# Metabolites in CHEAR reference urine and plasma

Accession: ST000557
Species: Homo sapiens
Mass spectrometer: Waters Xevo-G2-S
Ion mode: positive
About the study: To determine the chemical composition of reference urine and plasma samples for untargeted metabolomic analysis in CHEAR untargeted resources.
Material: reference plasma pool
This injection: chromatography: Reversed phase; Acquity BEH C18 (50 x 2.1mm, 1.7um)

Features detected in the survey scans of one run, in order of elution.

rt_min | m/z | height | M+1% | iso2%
6.58 | 111.518 | 1.2e2 | - | -
6.60 | 102.542 | 1.4e2 | - | -
6.60 | 183.992 | 1.3e2 | - | -
6.60 | 185.000 | 1.0e2 | - | -
6.62 | 102.013 | 8.5e1 | - | -
6.62 | 143.971 | 6.1e1 | - | -
6.63 | 183.987 | 1.8e2 | - | -
6.63 | 154.987 | 1.8e2 | - | -
6.63 | 171.148 | 1.4e2 | - | -
6.63 | 172.953 | 1.0e2 | - | -
6.63 | 141.982 | 9.5e1 | - | -
6.65 | 223.983 | 1.2e2 | - | -
6.65 | 183.164 | 1.2e2 | - | -
6.67 | 109.523 | 7.4e1 | - | -
6.68 | 138.998 | 1.5e2 | - | -
6.68 | 234.941 | 1.2e2 | - | -
6.68 | 159.969 | 1.1e2 | - | -
6.68 | 229.158 | 8.2e1 | - | -
6.68 | 192.921 | 7.7e1 | - | -
6.70 | 279.120 | 7.9e1 | - | -
6.72 | 96.965 | 2.0e2 | - | -
6.72 | 97.966 | 9.0e1 | - | -
6.73 | 112.012 | 1.7e2 | - | -
6.75 | 183.157 | 1.6e2 | - | -
6.75 | 158.961 | 1.2e2 | - | -
6.75 | 167.004 | 1.1e2 | - | -
6.77 | 99.520 | 1.8e2 | - | -
6.77 | 171.149 | 1.7e2 | - | -
6.77 | 130.009 | 1.6e2 | - | -
6.77 | 105.954 | 8.7e1 | - | -
6.79 | 243.291 | 1.4e2 | - | -
6.79 | 141.987 | 1.1e2 | - | -
6.79 | 218.977 | 1.0e2 | - | -
6.80 | 723.380 | 1.9e2 | - | -
6.80 | 122.549 | 1.6e2 | - | -
6.80 | 172.955 | 1.2e2 | - | -
6.80 | 89.628 | 1.1e2 | - | -
6.80 | 723.720 | 1.1e2 | - | -
6.80 | 193.920 | 1.0e2 | - | -
6.80 | 104.035 | 4.7e1 | - | -
6.82 | 182.959 | 1.9e2 | - | -
6.82 | 723.363 | 1.6e2 | 86 | -
6.82 | 291.904 | 7.4e1 | - | -
6.84 | 229.157 | 1.5e2 | - | -
6.84 | 723.009 | 1.0e2 | - | -
6.86 | 91.507 | 9.0e1 | - | -
6.89 | 224.001 | 1.6e2 | - | -
6.89 | 118.086 | 1.3e2 | - | -
6.91 | 133.065 | 1.3e2 | - | -
6.91 | 632.022 | 8.8e1 | - | -
6.93 | 142.959 | 1.2e2 | - | -
6.93 | 142.115 | 7.7e1 | - | -
6.94 | 223.983 | 1.2e2 | - | -
6.94 | 82.021 | 9.3e1 | - | -
6.94 | 178.983 | 5.9e1 | - | -
6.96 | 88.509 | 1.6e2 | - | -
6.96 | 194.110 | 1.2e2 | - | -
6.96 | 143.977 | 9.4e1 | - | -
6.98 | 90.004 | 1.9e2 | - | -
6.98 | 103.962 | 1.5e2 | - | -
6.99 | 632.004 | 1.9e2 | - | -
6.99 | 184.984 | 1.2e2 | - | -
7.01 | 102.533 | 1.8e2 | - | -
7.01 | 183.994 | 1.8e2 | - | -
7.01 | 630.976 | 1.3e2 | - | -
7.04 | 145.042 | 1.2e2 | - | -
7.06 | 193.934 | 1.7e2 | - | -
7.06 | 109.032 | 1.0e2 | - | -
7.09 | 146.986 | 1.9e2 | - | -
7.09 | 130.004 | 1.1e2 | - | -
7.09 | 89.629 | 1.1e2 | - | -
7.11 | 606.295 | 1.3e2 | - | -
7.11 | 404.857 | 8.5e1 | - | -
7.13 | 126.969 | 8.3e1 | - | -
7.15 | 125.998 | 1.7e2 | - | -
7.15 | 139.964 | 1.4e2 | - | -
7.20 | 218.983 | 6.4e1 | - | -
7.22 | 171.150 | 2.0e2 | - | -
7.22 | 110.150 | 1.7e2 | - | -
7.22 | 456.276 | 1.6e2 | - | -
7.23 | 96.963 | 1.8e2 | - | -
7.23 | 138.991 | 1.7e2 | - | -
7.23 | 133.066 | 1.5e2 | - | -
7.25 | 97.514 | 1.8e2 | - | -
7.25 | 223.988 | 1.4e2 | - | -
7.25 | 125.978 | 1.4e2 | - | -
7.25 | 183.163 | 1.2e2 | - | -
7.27 | 279.111 | 1.7e2 | - | -
7.29 | 96.958 | 2.0e2 | - | -
7.29 | 182.961 | 1.8e2 | - | -
7.29 | 113.958 | 1.7e2 | - | -
7.29 | 89.628 | 1.4e2 | - | -
7.29 | 282.913 | 1.2e2 | - | -
7.29 | 224.129 | 1.1e2 | - | -
7.30 | 82.022 | 1.3e2 | - | -
7.30 | 139.008 | 1.0e2 | - | -
7.30 | 239.940 | 8.9e1 | - | -
7.32 | 144.994 | 1.3e2 | - | -
7.34 | 137.969 | 1.2e2 | - | -
7.34 | 195.999 | 1.1e2 | - | -
7.35 | 137.963 | 1.5e2 | - | -
7.35 | 158.964 | 1.4e2 | - | -
7.37 | 125.979 | 2.0e2 | - | -
7.37 | 111.521 | 1.5e2 | - | -
7.39 | 229.138 | 1.9e2 | - | -
7.39 | 171.149 | 1.0e2 | - | -
7.40 | 102.533 | 1.7e2 | - | -
7.40 | 88.507 | 1.4e2 | - | -
7.40 | 183.154 | 8.0e1 | - | -
7.42 | 133.061 | 1.8e2 | - | -
7.42 | 122.551 | 1.4e2 | - | -
7.49 | 167.005 | 1.9e2 | - | -
7.49 | 118.090 | 1.0e2 | - | -
7.51 | 133.065 | 1.3e2 | - | -
7.54 | 102.537 | 1.9e2 | - | -
7.54 | 113.977 | 1.2e2 | - | -
7.54 | 92.968 | 9.5e1 | - | -
7.56 | 109.016 | 1.2e2 | - | -
7.58 | 114.018 | 1.9e2 | - | -
7.58 | 142.964 | 1.6e2 | - | -
7.58 | 103.957 | 1.6e2 | - | -
7.58 | 165.982 | 1.5e2 | - | -
7.59 | 101.014 | 1.8e2 | - | -
7.59 | 154.966 | 1.6e2 | - | -
7.61 | 96.956 | 1.5e2 | - | -
7.63 | 110.151 | 1.8e2 | - | -
7.63 | 113.521 | 1.8e2 | - | -
7.65 | 185.986 | 1.5e2 | - | -
7.66 | 180.986 | 1.3e2 | - | -
7.68 | 167.985 | 1.6e2 | - | -
7.68 | 143.001 | 1.3e2 | - | -
7.68 | 140.080 | 1.3e2 | - | -
7.70 | 234.953 | 1.4e2 | - | -
7.71 | 125.038 | 1.6e2 | - | -
7.71 | 145.953 | 1.4e2 | - | -
7.71 | 110.999 | 1.3e2 | - | -
7.71 | 158.968 | 1.2e2 | - | -
7.73 | 167.996 | 1.1e2 | - | -
7.75 | 142.146 | 1.9e2 | - | -
7.75 | 97.518 | 1.3e2 | - | -
7.77 | 152.028 | 1.7e2 | - | -
7.79 | 95.041 | 2.0e2 | - | -
7.79 | 103.955 | 1.9e2 | - | -
7.84 | 155.988 | 1.8e2 | - | -
7.85 | 140.975 | 1.2e2 | - | -
7.85 | 68.998 | 1.2e2 | - | -
7.87 | 159.969 | 1.3e2 | - | -
7.87 | 194.124 | 1.2e2 | - | -
7.89 | 201.994 | 1.3e2 | - | -
7.90 | 158.000 | 1.5e2 | - | -
7.90 | 100.010 | 1.2e2 | - | -
7.92 | 114.972 | 1.3e2 | - | -
7.94 | 94.049 | 2.0e2 | - | -
7.94 | 102.012 | 1.9e2 | - | -
7.94 | 115.963 | 1.8e2 | - | -
7.94 | 98.639 | 1.6e2 | - | -
7.94 | 234.960 | 1.6e2 | - | -
7.95 | 112.515 | 1.5e2 | - | -
7.95 | 137.964 | 1.4e2 | - | -
7.97 | 111.966 | 1.4e2 | - | -
7.99 | 146.982 | 1.9e2 | - | -
7.99 | 119.525 | 1.3e2 | - | -
